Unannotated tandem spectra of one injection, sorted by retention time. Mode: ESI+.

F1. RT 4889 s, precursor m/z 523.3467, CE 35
MZ | Relative (%)
184.044 | 77
185.172 | 32
186.158 | 40
205.184 | 2
206.787 | 2
213.065 | 4
221.159 | 2
258.224 | 2
280.236 | 2
305.106 | 2
308.117 | 2
310.345 | 2
333.311 | 1
335.142 | 2
343.230 | 2
351.298 | 1
353.172 | 2
360.282 | 1
375.358 | 2
379.452 | 2
391.433 | 2
423.410 | 2
425.164 | 2
437.152 | 2
439.244 | 2
448.914 | 3
465.332 | 2
479.415 | 2
481.264 | 3
487.375 | 2
491.360 | 3
502.408 | 2
503.445 | 2
504.601 | 45
505.414 | 100
514.426 | 2

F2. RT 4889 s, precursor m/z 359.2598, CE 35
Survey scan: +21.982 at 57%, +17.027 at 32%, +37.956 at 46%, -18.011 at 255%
MZ | Relative (%)
132.953 | 2
148.084 | 1
158.945 | 1
163.024 | 2
164.074 | 1
173.880 | 1
187.143 | 1
189.047 | 1
191.224 | 2
198.106 | 1
202.236 | 4
237.040 | 2
247.236 | 4
253.172 | 1
256.295 | 1
257.291 | 2
263.260 | 3
265.309 | 6
271.163 | 2
273.265 | 2
274.119 | 2
280.201 | 2
283.122 | 1
297.182 | 2
298.927 | 2
312.357 | 3
313.068 | 2
322.402 | 3
323.198 | 5
323.964 | 1
328.178 | 2
331.313 | 2
340.382 | 69
341.253 | 100
349.353 | 2
350.250 | 4

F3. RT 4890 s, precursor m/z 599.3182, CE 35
MZ | Relative (%)
185.030 | 6
202.998 | 2
221.168 | 2
244.096 | 6
262.046 | 100
263.130 | 11
507.468 | 5
580.311 | 2
581.488 | 7

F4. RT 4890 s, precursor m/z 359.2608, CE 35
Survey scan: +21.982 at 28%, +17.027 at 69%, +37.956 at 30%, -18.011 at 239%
MZ | Relative (%)
102.074 | 1
106.080 | 3
149.107 | 3
149.969 | 2
151.033 | 3
155.094 | 2
174.109 | 3
187.042 | 2
191.154 | 3
209.162 | 1
217.018 | 3
227.010 | 3
245.244 | 2
247.279 | 5
251.203 | 14
263.284 | 2
268.762 | 2
275.157 | 1
279.288 | 1
283.066 | 1
295.210 | 1
297.270 | 1
313.243 | 3
316.361 | 1
318.310 | 3
322.336 | 2
323.363 | 12
327.088 | 3
328.707 | 2
329.379 | 2
331.137 | 2
334.873 | 1
341.339 | 100
342.248 | 2
349.745 | 4
350.360 | 3

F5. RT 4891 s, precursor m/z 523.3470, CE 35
MZ | Relative (%)
184.065 | 77
185.121 | 40
186.130 | 47
187.103 | 9
195.208 | 1
213.058 | 4
237.073 | 1
248.291 | 1
260.293 | 3
267.317 | 1
271.239 | 2
283.322 | 2
311.271 | 2
325.217 | 2
341.228 | 2
347.266 | 2
355.199 | 2
359.343 | 3
373.282 | 5
379.260 | 2
385.358 | 2
399.398 | 2
410.414 | 2
423.489 | 1
431.234 | 2
450.378 | 1
465.710 | 3
474.662 | 1
485.244 | 3
486.548 | 2
487.338 | 3
490.785 | 4
504.340 | 60
505.421 | 100
506.352 | 2
513.841 | 3

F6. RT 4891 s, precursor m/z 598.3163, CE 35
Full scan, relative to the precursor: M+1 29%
MZ | Relative (%)
184.991 | 5
203.027 | 3
221.125 | 1
244.112 | 6
262.040 | 100
263.074 | 9
507.403 | 6
580.599 | 2
581.493 | 5

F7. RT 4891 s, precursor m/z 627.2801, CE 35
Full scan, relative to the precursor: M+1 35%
MZ | Relative (%)
495.544 | 1
507.415 | 10
508.576 | 1
549.435 | 3
567.396 | 100
568.379 | 23
581.497 | 1
594.161 | 1
595.315 | 4
596.390 | 2
599.344 | 2
608.644 | 4
609.440 | 13
610.583 | 3

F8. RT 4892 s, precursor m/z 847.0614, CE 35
MZ | Relative (%)
242.116 | 1
392.338 | 1
403.359 | 2
443.280 | 1
453.443 | 1
492.445 | 3
496.183 | 1
502.603 | 2
510.509 | 100
511.552 | 4
518.523 | 3
520.411 | 6
535.439 | 1
555.146 | 2
558.438 | 1
573.284 | 1
581.550 | 1
598.373 | 1
644.188 | 4
659.362 | 4
688.418 | 2
705.576 | 2
721.543 | 3
745.466 | 3
759.383 | 2
775.581 | 2
781.701 | 3
782.486 | 2
800.114 | 1
808.318 | 2
810.333 | 4
816.858 | 1
828.553 | 17
829.290 | 6
830.274 | 2
834.487 | 2

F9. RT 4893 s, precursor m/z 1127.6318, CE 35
MZ | Relative (%)
498.273 | 18
513.321 | 66
755.493 | 19
766.586 | 11
775.764 | 34
799.777 | 56
865.589 | 50
881.667 | 38
903.417 | 44
919.420 | 22
935.830 | 42
965.568 | 29
1014.681 | 73
1043.732 | 17
1045.776 | 28
1081.518 | 26
1083.009 | 100
1108.847 | 25
1109.718 | 49

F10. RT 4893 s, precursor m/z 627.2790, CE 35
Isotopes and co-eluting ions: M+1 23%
MZ | Relative (%)
507.355 | 8
508.368 | 2
537.277 | 1
549.419 | 2
551.370 | 1
567.344 | 100
568.448 | 27
581.516 | 1
582.391 | 1
594.225 | 1
595.347 | 3
596.408 | 2
597.434 | 1
599.406 | 3
608.521 | 3
609.436 | 10
610.373 | 2

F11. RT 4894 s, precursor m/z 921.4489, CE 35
MZ | Relative (%)
271.260 | 15
355.029 | 15
357.375 | 20
381.317 | 19
435.535 | 16
446.355 | 22
493.316 | 18
496.781 | 18
505.508 | 21
523.406 | 23
525.301 | 17
557.558 | 17
584.549 | 27
623.246 | 18
678.210 | 16
690.768 | 17
699.309 | 19
713.634 | 18
741.419 | 16
751.366 | 24
753.296 | 16
756.035 | 31
759.639 | 17
790.187 | 37
793.912 | 30
799.422 | 17
804.352 | 50
831.821 | 42
832.806 | 18
841.376 | 35
859.502 | 67
862.177 | 31
889.630 | 24
890.244 | 30
902.804 | 100
903.694 | 96

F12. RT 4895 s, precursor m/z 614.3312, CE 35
MZ | Relative (%)
214.247 | 12
394.444 | 12
397.045 | 10
406.455 | 15
409.829 | 11
480.557 | 17
492.879 | 25
494.482 | 15
501.462 | 9
513.614 | 14
514.483 | 8
516.268 | 10
519.291 | 8
520.281 | 9
536.435 | 11
538.400 | 10
540.037 | 10
542.680 | 19
548.801 | 8
553.269 | 26
556.354 | 10
567.986 | 14
568.745 | 9
569.411 | 25
570.575 | 28
574.560 | 10
577.636 | 8
578.324 | 13
579.340 | 10
581.490 | 22
582.419 | 19
585.787 | 13
595.471 | 85
596.469 | 100
597.354 | 8
605.490 | 10

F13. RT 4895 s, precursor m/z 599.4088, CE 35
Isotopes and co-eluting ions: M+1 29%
MZ | Relative (%)
184.899 | 6
202.872 | 2
221.167 | 4
244.094 | 6
262.038 | 100
263.004 | 14
299.206 | 1
365.378 | 1
373.129 | 1
391.250 | 2
427.166 | 1
507.500 | 10
515.517 | 3
552.938 | 2
563.336 | 2
571.271 | 1
580.408 | 3
581.461 | 10

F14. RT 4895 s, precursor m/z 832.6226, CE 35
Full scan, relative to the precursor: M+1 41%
MZ | Relative (%)
419.385 | 7
420.377 | 9
421.511 | 3
496.468 | 82
497.482 | 100
498.482 | 28
816.448 | 1

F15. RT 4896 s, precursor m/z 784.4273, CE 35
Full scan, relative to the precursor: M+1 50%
MZ | Relative (%)
604.526 | 19
622.516 | 100
766.573 | 5

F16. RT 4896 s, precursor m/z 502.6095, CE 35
MZ | Relative (%)
154.962 | 2
163.056 | 6
181.028 | 5
183.922 | 2
188.998 | 2
193.017 | 2
271.306 | 2
307.296 | 2
308.333 | 2
309.162 | 2
319.302 | 8
325.284 | 2
328.338 | 2
334.883 | 2
348.285 | 2
351.329 | 2
354.005 | 2
361.242 | 3
368.290 | 2
372.228 | 2
391.201 | 3
409.842 | 2
411.072 | 3
420.423 | 2
443.293 | 100
444.301 | 76
445.235 | 3
453.455 | 2
456.303 | 2
459.141 | 2
461.233 | 2
470.314 | 4
484.269 | 14
485.420 | 15
487.466 | 3
493.511 | 5

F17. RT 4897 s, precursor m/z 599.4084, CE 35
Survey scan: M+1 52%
MZ | Relative (%)
185.005 | 8
203.006 | 4
221.033 | 4
244.084 | 8
262.033 | 100
263.081 | 14
271.078 | 1
287.254 | 1
299.298 | 1
359.342 | 1
365.239 | 1
373.296 | 1
391.245 | 2
507.463 | 15
515.531 | 7
553.357 | 2
563.482 | 2
580.457 | 2
581.505 | 15

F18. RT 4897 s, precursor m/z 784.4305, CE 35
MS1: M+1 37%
MZ | Relative (%)
564.777 | 1
604.408 | 17
622.386 | 100
623.032 | 2
748.463 | 1
765.745 | 2
766.565 | 2

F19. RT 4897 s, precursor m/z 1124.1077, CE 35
MZ | Relative (%)
380.105 | 11
561.588 | 8
699.480 | 25
752.722 | 15
771.372 | 27
830.465 | 27
834.122 | 12
839.957 | 49
853.533 | 21
880.037 | 36
897.707 | 15
958.786 | 68
966.284 | 19
989.472 | 33
991.285 | 100
1039.161 | 21
1044.740 | 32
1061.353 | 13
1077.530 | 90
1079.103 | 41
1087.978 | 13
1105.702 | 48
1106.700 | 34

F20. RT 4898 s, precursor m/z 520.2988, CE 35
MZ | Relative (%)
184.049 | 100
502.406 | 64

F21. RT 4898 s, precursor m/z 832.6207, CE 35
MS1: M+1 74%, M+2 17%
MZ | Relative (%)
419.429 | 8
420.440 | 10
421.514 | 3
496.456 | 74
497.425 | 100
498.404 | 43
816.553 | 3

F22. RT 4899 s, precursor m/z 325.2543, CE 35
MZ | Relative (%)
121.064 | 2
123.065 | 2
131.094 | 2
135.129 | 2
141.058 | 2
143.122 | 3
144.909 | 2
157.036 | 5
165.026 | 2
169.109 | 3
171.021 | 4
183.061 | 2
185.090 | 3
198.951 | 12
203.053 | 2
211.089 | 2
212.082 | 3
213.116 | 3
229.180 | 3
231.183 | 2
239.101 | 2
241.110 | 2
247.237 | 10
255.290 | 4
265.304 | 2
268.149 | 66
269.147 | 100
279.220 | 2
283.075 | 5
284.091 | 3
289.111 | 2
293.136 | 3
295.227 | 3
297.169 | 5
307.230 | 38
310.158 | 3

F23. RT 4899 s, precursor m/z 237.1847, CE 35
MZ | Relative (%)
80.944 | 6
91.023 | 2
108.945 | 2
123.984 | 2
127.135 | 2
135.174 | 8
139.022 | 15
140.927 | 5
144.040 | 2
145.165 | 3
147.165 | 3
149.064 | 10
151.041 | 2
161.008 | 6
163.113 | 9
179.003 | 23
180.106 | 4
181.145 | 22
182.913 | 3
189.144 | 2
191.144 | 16
192.196 | 6
192.888 | 8
194.079 | 5
195.134 | 52
195.965 | 19
201.233 | 18
206.813 | 16
208.043 | 5
209.077 | 49
213.803 | 3
219.150 | 100
220.109 | 8
222.069 | 25
228.139 | 3
235.204 | 2

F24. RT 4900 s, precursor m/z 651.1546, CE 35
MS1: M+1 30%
MZ | Relative (%)
271.081 | 100
272.154 | 17
403.125 | 2
433.089 | 3
475.229 | 4
501.209 | 1
519.140 | 61
520.137 | 13
565.172 | 6
566.317 | 2
607.064 | 1
633.480 | 6
634.497 | 1

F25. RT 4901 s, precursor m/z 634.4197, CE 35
MZ | Relative (%)
217.237 | 9
292.903 | 9
299.216 | 9
353.184 | 12
378.271 | 20
379.277 | 20
432.672 | 17
451.044 | 9
471.577 | 8
475.114 | 11
493.657 | 12
503.610 | 8
508.466 | 9
516.102 | 8
519.027 | 10
522.465 | 8
527.964 | 15
536.389 | 8
544.412 | 15
545.373 | 9
555.844 | 11
567.427 | 20
569.366 | 15
570.615 | 11
572.476 | 14
574.664 | 14
580.259 | 10
588.594 | 8
590.523 | 10
597.506 | 30
598.478 | 28
601.058 | 11
611.166 | 16
615.459 | 84
616.527 | 100
617.494 | 11

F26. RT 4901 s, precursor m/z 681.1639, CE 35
MZ | Relative (%)
258.072 | 3
286.161 | 8
296.816 | 1
301.089 | 100
321.703 | 1
333.140 | 2
463.044 | 6
486.399 | 1
500.577 | 2
531.059 | 2
532.076 | 2
535.484 | 1
549.228 | 63
560.682 | 1
581.290 | 1
583.507 | 1
585.002 | 1
594.974 | 6
637.583 | 1
639.958 | 1
644.580 | 1
653.700 | 1
658.310 | 1
662.335 | 8
663.184 | 5
663.884 | 2

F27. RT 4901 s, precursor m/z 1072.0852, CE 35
MZ | Relative (%)
338.300 | 19
492.441 | 24
505.353 | 29
571.529 | 39
581.537 | 24
624.814 | 28
650.777 | 54
652.574 | 35
691.594 | 15
736.322 | 56
746.701 | 62
765.683 | 24
785.777 | 41
807.398 | 53
816.443 | 44
822.278 | 21
834.666 | 15
838.804 | 15
845.315 | 29
859.134 | 13
893.919 | 14
899.507 | 40
910.083 | 10
931.508 | 39
967.130 | 63
969.787 | 35
981.023 | 15
993.429 | 23
996.559 | 28
997.944 | 17
1024.134 | 29
1024.825 | 72
1027.744 | 100
1028.659 | 16
1043.161 | 43
1048.561 | 37

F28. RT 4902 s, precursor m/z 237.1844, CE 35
MZ | Relative (%)
94.987 | 3
107.067 | 3
109.021 | 4
119.147 | 3
120.982 | 5
130.993 | 4
135.064 | 3
139.007 | 8
145.154 | 3
153.141 | 3
159.078 | 5
160.903 | 3
162.991 | 4
165.059 | 4
166.039 | 3
167.150 | 4
175.212 | 4
177.096 | 10
178.880 | 11
179.973 | 2
181.079 | 28
191.241 | 9
192.191 | 4
193.039 | 4
195.049 | 37
195.983 | 7
201.093 | 6
205.172 | 8
206.120 | 6
207.114 | 17
208.027 | 7
209.165 | 30
219.156 | 100
220.171 | 5
222.174 | 27
228.284 | 6

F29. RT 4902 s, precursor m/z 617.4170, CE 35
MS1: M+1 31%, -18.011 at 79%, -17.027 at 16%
MZ | Relative (%)
221.173 | 12
233.232 | 13
293.061 | 11
308.121 | 8
351.373 | 9
364.886 | 10
391.193 | 11
403.372 | 11
413.354 | 13
419.499 | 8
425.394 | 11
427.117 | 11
483.346 | 9
491.204 | 19
501.340 | 10
515.467 | 34
516.422 | 8
518.214 | 9
523.032 | 11
524.570 | 14
525.720 | 12
553.173 | 20
558.935 | 8
560.769 | 8
568.144 | 8
580.927 | 14
581.576 | 46
583.811 | 8
584.990 | 18
597.799 | 9
598.794 | 85
599.614 | 100
602.128 | 10
603.397 | 8
605.729 | 12
607.800 | 32

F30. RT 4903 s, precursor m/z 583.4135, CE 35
MZ | Relative (%)
183.051 | 3
187.070 | 5
207.082 | 5
209.084 | 3
221.201 | 11
235.199 | 3
247.206 | 4
249.313 | 3
253.119 | 3
257.250 | 3
261.145 | 4
275.340 | 3
287.305 | 3
293.323 | 3
297.294 | 5
357.021 | 3
359.339 | 3
363.974 | 3
377.390 | 6
387.190 | 3
399.445 | 7
402.178 | 3
403.275 | 3
425.483 | 9
430.366 | 4
443.458 | 3
477.360 | 7
491.435 | 100
509.466 | 3
537.431 | 7
547.539 | 9
555.556 | 3
564.469 | 10
565.390 | 36
566.448 | 3
574.367 | 4

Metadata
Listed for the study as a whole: Petroselinum crispum, blank sample
Acquired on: LTQ-FT (Thermo Fisher Scientific)
Run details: cultivar: Paramount; tissue: shoot; organism: Petroselinum crispum; treatment: cultivation shelf grown
Project: LC-MS analysis of parsley
